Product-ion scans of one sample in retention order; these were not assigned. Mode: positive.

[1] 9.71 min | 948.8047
ProductMz  intensity %
197.0116  18
213.0061  28
214.9856  28
229.0012  100
232.9951  16
240.9828  17
247.0116  27
254.9614  20
254.9986  22
267.0887  17
268.9781  12
281.1059  23
297.1009  12
325.0773  26
339.0922  14
435.2760  13
601.4852  68
769.6724  73

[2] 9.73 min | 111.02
ProductMz  intensity %
110.0714  5
111.0441  1
111.0563  1
111.0677  2
111.0918  100

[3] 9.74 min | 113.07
ProductMz  intensity %
102.1292  3
106.9404  2
113.0712  100

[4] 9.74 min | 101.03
ProductMz  intensity %
101.0348  73
101.0712  100
101.0791  18
101.1077  31

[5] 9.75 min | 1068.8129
ProductMz  intensity %
147.1197  33
213.0063  24
229.0014  95
240.9822  27
247.0113  22
254.9986  18
267.0905  22
268.9781  21
281.1063  38
297.1006  12
299.0797  19
325.0767  46
339.0929  24
341.0723  10
409.1710  42
433.2973  100
493.2640  11
601.4863  77

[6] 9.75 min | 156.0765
ProductMz  intensity %
110.0715  100
114.0663  14
139.0741  23
156.0795  9

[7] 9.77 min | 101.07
ProductMz  intensity %
101.0349  68
101.0713  100
101.0792  18
101.1076  32

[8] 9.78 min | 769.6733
ProductMz  intensity %
197.0114  19
198.9909  11
213.0062  31
214.9855  43
229.0012  100
230.9807  7
232.9960  17
247.0117  25
248.9909  8
267.0884  5
281.1054  4
769.6739  11

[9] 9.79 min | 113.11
ProductMz  intensity %
102.0105  3
109.9335  2
111.0918  4
113.1075  100

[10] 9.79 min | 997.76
ProductMz  intensity %
147.1202  43
209.0475  33
213.0057  24
214.9854  31
229.0011  100
230.0010  28
267.0897  25
281.1060  31
293.1414  27
299.0787  26
325.0768  42
339.0912  28
409.1707  30
410.1721  26
433.2972  38
434.2995  37
601.4858  45
602.4876  71

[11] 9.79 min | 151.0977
ProductMz  intensity %
107.0858  5
109.0761  7
110.0715  43
111.0793  67
124.0869  14
133.1010  3
134.0712  10
151.0976  100

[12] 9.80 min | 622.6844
ProductMz  intensity %
240.2675  5
254.2838  85
268.2999  8
282.3151  100
296.3309  11
464.5184  8
492.5497  75
494.5652  22
510.5600  26
520.5820  4

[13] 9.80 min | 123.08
ProductMz  intensity %
123.0667  14
123.0793  100
123.0918  82
123.1170  4

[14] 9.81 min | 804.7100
ProductMz  intensity %
197.0117  15
198.9903  9
213.0062  27
214.9855  31
229.0011  100
230.9805  9
232.9958  13
247.0114  21
248.9910  7
267.0891  8
281.1051  7
283.0836  7
435.2769  9
769.6717  87

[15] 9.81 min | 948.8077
ProductMz  intensity %
197.0121  17
213.0059  30
214.9853  35
229.0011  100
232.9955  17
240.9830  14
247.0117  28
254.9629  24
254.9984  22
267.0898  19
268.9776  14
281.1049  20
283.0849  15
325.0768  26
435.2777  16
493.2658  12
601.4854  80
769.6725  82

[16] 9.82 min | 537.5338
ProductMz  intensity %
281.2949  23
282.2787  100
299.0612  5
299.3054  13
300.0619  4

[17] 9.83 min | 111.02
ProductMz  intensity %
110.0715  4
111.0443  1
111.0565  1
111.0677  2
111.0919  100

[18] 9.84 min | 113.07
ProductMz  intensity %
113.0596  13
113.0713  84
113.0838  17
113.0903  78
113.1074  100

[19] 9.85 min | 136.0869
ProductMz  intensity %
107.0604  1
109.0109  2
109.0762  31
119.0605  10
136.0868  100

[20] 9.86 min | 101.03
ProductMz  intensity %
101.0349  59
101.0713  100
101.0792  22
101.1077  29

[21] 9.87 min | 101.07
ProductMz  intensity %
101.0349  70
101.0713  100
101.0792  18
101.1076  27

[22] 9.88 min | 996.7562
ProductMz  intensity %
147.1200  51
209.0476  36
213.0062  23
229.0013  100
247.0116  23
254.9618  31
254.9987  28
267.0903  30
268.9780  22
281.1042  39
293.1412  42
297.1001  22
325.0771  67
339.0931  35
379.2511  29
409.1720  40
433.2982  69
601.4854  86

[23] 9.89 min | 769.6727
ProductMz  intensity %
197.0114  15
198.9906  10
213.0062  30
214.9854  40
229.0011  100
230.9807  9
232.9959  17
247.0118  23
248.9908  6
267.0893  6
769.6744  12

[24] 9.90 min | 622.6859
ProductMz  intensity %
240.2682  5
254.2838  88
268.2988  7
282.3150  100
296.3304  11
464.5183  5
492.5497  79
494.5650  23
510.5600  31

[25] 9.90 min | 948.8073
ProductMz  intensity %
197.0113  17
213.0062  29
214.9856  28
229.0011  100
232.9956  13
240.9830  15
247.0117  23
254.9623  21
254.9984  16
267.0896  15
268.9781  12
281.1052  21
283.0847  12
297.0993  11
325.0765  18
435.2772  14
601.4857  67
769.6725  68

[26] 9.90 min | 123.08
ProductMz  intensity %
123.0566  2
123.0665  14
123.0794  100
123.0917  66
123.1169  8

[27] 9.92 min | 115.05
ProductMz  intensity %
112.1029  6
115.0503  100

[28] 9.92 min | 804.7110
ProductMz  intensity %
197.0117  16
198.9909  10
213.0062  28
214.9853  32
229.0013  100
230.9808  6
232.9948  13
247.0114  19
248.9910  4
267.0899  8
281.1044  11
283.0853  9
297.1001  8
435.2760  12
449.2933  8
769.6722  78

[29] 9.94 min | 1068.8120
ProductMz  intensity %
147.1196  32
213.0064  21
214.9855  27
229.0014  88
247.0111  28
254.9993  25
267.0905  33
268.9785  19
281.1050  39
283.0845  21
297.1002  22
299.0784  19
325.0764  54
339.0931  20
409.1697  36
423.1849  17
433.2980  100
601.4856  77

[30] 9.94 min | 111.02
ProductMz  intensity %
110.0715  4
111.0442  1
111.0553  1
111.0677  2
111.0919  100

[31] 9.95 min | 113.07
ProductMz  intensity %
113.0713  77
113.0838  14
113.0903  77
113.1075  100

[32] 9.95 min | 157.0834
ProductMz  intensity %
111.0746  3
111.0920  3
115.9642  55
133.9745  11
139.1118  7
157.0837  100

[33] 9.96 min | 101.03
ProductMz  intensity %
101.0349  63
101.0713  100
101.0792  14
101.1078  26

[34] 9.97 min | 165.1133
ProductMz  intensity %
107.0606  9
110.0714  4
111.0793  6
111.0918  12
119.0854  4
122.0713  17
123.0666  13
123.0917  14
124.0869  64
125.0946  13
137.0956  5
138.1026  9
148.0868  38
165.1134  100

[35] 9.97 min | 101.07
ProductMz  intensity %
101.0349  62
101.0713  100
101.0792  18
101.1077  28

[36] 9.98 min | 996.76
ProductMz  intensity %
147.1194  37
209.0483  46
213.0064  24
229.0012  99
247.0119  31
254.9626  26
254.9986  40
267.0890  27
281.1046  43
283.0845  24
293.1404  36
297.0998  22
325.0764  53
339.0920  32
379.2503  23
409.1700  31
433.2971  75
601.4857  100

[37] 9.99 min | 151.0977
ProductMz  intensity %
107.0859  5
109.0763  8
110.0715  45
111.0793  71
124.0870  15
134.0711  11
151.0977  100

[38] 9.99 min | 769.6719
ProductMz  intensity %
197.0115  18
198.9904  10
213.0063  32
214.9855  39
229.0012  100
230.9803  9
232.9960  19
247.0117  25
248.9907  7
267.0894  7
281.1057  5
435.2780  6
769.6744  11

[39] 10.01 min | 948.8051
ProductMz  intensity %
197.0113  16
213.0062  34
214.9853  31
229.0011  100
232.9957  11
240.9835  16
247.0117  23
254.9618  22
254.9990  22
267.0899  18
281.1049  18
297.1007  15
325.0766  24
339.0909  12
435.2775  13
577.3578  12
601.4847  69
769.6718  75

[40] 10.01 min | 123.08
ProductMz  intensity %
113.7137  5
123.0794  100

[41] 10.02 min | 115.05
ProductMz  intensity %
115.0503  44
115.0871  21
115.0947  100
115.1230  15

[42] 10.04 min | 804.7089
ProductMz  intensity %
197.0113  21
198.9912  10
213.0063  28
214.9855  34
229.0013  100
230.9801  8
232.9968  15
247.0123  24
248.9928  6
267.0901  7
281.1053  12
283.0844  8
435.2766  13
769.6729  93

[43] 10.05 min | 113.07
ProductMz  intensity %
110.8646  2
113.0713  100

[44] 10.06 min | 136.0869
ProductMz  intensity %
107.0606  2
109.0107  2
109.0764  26
119.0604  6
136.0867  100

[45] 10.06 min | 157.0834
ProductMz  intensity %
115.9641  90
133.9747  18
139.1115  11
157.0837  100

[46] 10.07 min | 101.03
ProductMz  intensity %
101.0348  58
101.0713  100
101.0792  13
101.1077  28

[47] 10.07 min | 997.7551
ProductMz  intensity %
147.1203  50
209.0481  33
213.0061  26
229.0011  100
247.0119  29
254.9622  24
254.9980  23
267.0885  27
281.1047  34
293.1407  31
325.0760  37
326.0773  21
339.0923  27
409.1705  30
433.2964  34
434.2990  34
601.4916  46
602.4882  72

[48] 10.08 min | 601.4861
ProductMz  intensity %
197.0116  15
198.9907  8
213.0065  27
214.9855  32
229.0011  100
230.9809  10
232.9957  18
247.0116  23
248.9912  8
267.0888  12
281.1057  7
283.0847  8
299.0803  6
601.4895  8

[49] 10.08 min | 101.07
ProductMz  intensity %
101.0349  58
101.0713  100
101.0792  15
101.1077  27

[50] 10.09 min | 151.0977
ProductMz  intensity %
105.0702  3
107.0859  4
109.0646  3
109.0762  7
110.0715  40
111.0793  63
124.0869  14
133.1011  4
134.0712  9
151.0977  100

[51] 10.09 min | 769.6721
ProductMz  intensity %
197.0113  16
198.9907  12
213.0062  29
214.9854  38
229.0011  100
230.9807  7
232.9959  18
247.0118  25
248.9906  8
267.0903  5
283.0838  4
435.2766  5
769.6724  13

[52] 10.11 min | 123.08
ProductMz  intensity %
123.0664  16
123.0794  100
123.0919  75

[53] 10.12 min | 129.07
ProductMz  intensity %
111.0806  6
111.0918  12
112.0952  100

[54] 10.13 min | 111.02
ProductMz  intensity %
110.0716  6
111.0555  1
111.0677  3
111.0919  100

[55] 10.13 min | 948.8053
ProductMz  intensity %
197.0118  15
213.0060  24
214.9854  28
229.0012  100
232.9964  10
240.9832  11
247.0115  22
254.9630  21
254.9983  13
267.0888  11
268.9786  11
281.1052  17
283.0850  10
297.1003  10
325.0772  15
435.2773  13
601.4857  57
769.6729  65

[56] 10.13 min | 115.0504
ProductMz  intensity %
115.0501  71
115.0755  21
115.0868  37
115.0949  100
115.1231  10

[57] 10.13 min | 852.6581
ProductMz  intensity %
197.0108  29
213.0067  29
214.9851  24
229.0013  98
232.9967  10
247.0114  26
267.0894  28
281.1053  38
283.0842  9
297.1007  13
299.0794  12
325.0765  28
409.1725  9
433.2972  37
497.1190  7
577.3652  11
601.4843  100
799.6072  8

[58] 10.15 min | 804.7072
ProductMz  intensity %
197.0111  15
198.9907  7
213.0063  28
214.9855  36
229.0013  100
230.9811  7
232.9955  12
247.0116  26
248.9915  8
267.0902  11
281.1054  8
283.0838  8
435.2770  14
769.6724  83

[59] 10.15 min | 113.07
ProductMz  intensity %
113.0596  15
113.0713  74
113.0838  11
113.0904  84
113.1074  100

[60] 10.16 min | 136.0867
ProductMz  intensity %
107.0607  2
108.0560  2
109.0108  1
109.0763  28
119.0602  6
121.0638  2
136.0868  100

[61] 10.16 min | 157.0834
ProductMz  intensity %
111.0809  5
111.0915  4
111.1172  4
115.9642  97
133.9748  19
139.1114  5
157.0837  100

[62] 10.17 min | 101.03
ProductMz  intensity %
101.0349  71
101.0714  100
101.0793  17
101.1077  27

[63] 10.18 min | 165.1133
ProductMz  intensity %
107.0607  8
109.0763  4
110.0713  3
111.0791  4
111.0920  10
119.0856  5
122.0714  14
123.0667  9
123.0919  12
124.0870  54
125.0948  11
138.1024  6
148.0865  32
165.1135  100

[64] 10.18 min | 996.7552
ProductMz  intensity %
147.1199  49
209.0483  43
213.0057  29
214.9854  31
229.0011  100
240.9830  25
247.0118  33
254.9629  34
254.9995  31
267.0892  26
281.1040  38
283.0857  24
293.1416  40
325.0773  56
339.0930  42
409.1716  36
433.2974  84
601.4867  82

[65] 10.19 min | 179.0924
ProductMz  intensity %
136.0868  5
137.0820  100
138.1023  5
162.1017  6
179.0928  22

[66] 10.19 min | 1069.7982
ProductMz  intensity %
147.1199  39
213.0063  36
214.9856  26
229.0013  100
230.0012  27
247.0116  31
254.9624  23
254.9983  26
267.0898  26
281.1050  52
297.1006  29
325.0767  46
339.0921  26
409.1711  31
433.2968  79
434.2987  61
601.4850  52
602.4865  79

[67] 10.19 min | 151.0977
ProductMz  intensity %
107.0856  4
109.0763  9
110.0715  41
111.0793  64
124.0871  12
133.1011  3
134.0711  10
151.0977  100

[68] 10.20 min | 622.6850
ProductMz  intensity %
254.2838  95
268.2993  6
282.3150  100
296.3305  13
464.5171  6
468.5110  4
492.5498  77
494.5652  23
510.5606  30
622.6842  4

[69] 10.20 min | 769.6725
ProductMz  intensity %
197.0116  17
198.9906  13
213.0063  31
214.9855  40
229.0012  100
230.9809  9
232.9962  17
247.0116  23
248.9913  7
267.0900  6
435.2774  5
769.6722  13

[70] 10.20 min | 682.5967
ProductMz  intensity %
109.1014  31
111.1171  8
121.1011  10
123.1169  16
135.1168  14
149.1322  5
239.2364  21
265.2529  17
383.3149  100
409.3308  94
577.5179  58

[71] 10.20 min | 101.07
ProductMz  intensity %
101.0349  63
101.0713  100
101.0792  18
101.1077  26

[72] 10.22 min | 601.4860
ProductMz  intensity %
197.0113  14
198.9905  10
213.0061  30
214.9856  40
229.0012  100
230.9809  7
232.9966  18
247.0116  18
248.9917  7
267.0904  12
281.1055  10
283.0847  10
297.1001  5
601.4899  9

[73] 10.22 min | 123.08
ProductMz  intensity %
105.9051  2
123.0794  100

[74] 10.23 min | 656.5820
ProductMz  intensity %
109.1014  17
111.1171  5
123.1168  12
137.1324  7
211.2050  5
239.2365  20
355.2839  17
383.3151  100
411.3470  9
551.5030  30

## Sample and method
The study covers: Homo sapiens, Felis catus
Acquired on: qExactive
Study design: Swab samples from skin, mouth, stool, fermented foods and household surfaces were collected from people who ferment foods at home, to study the chemical ecology of home food fermentation. Samples were analysed by untargeted LC-MS/MS within 48 hours of collection.
Preparation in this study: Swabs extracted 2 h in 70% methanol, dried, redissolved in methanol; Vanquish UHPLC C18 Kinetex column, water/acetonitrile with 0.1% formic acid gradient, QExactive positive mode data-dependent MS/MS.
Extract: 70% methanol swab extract
Method: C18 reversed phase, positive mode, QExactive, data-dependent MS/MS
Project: Fermentation Festival Samples GNPS
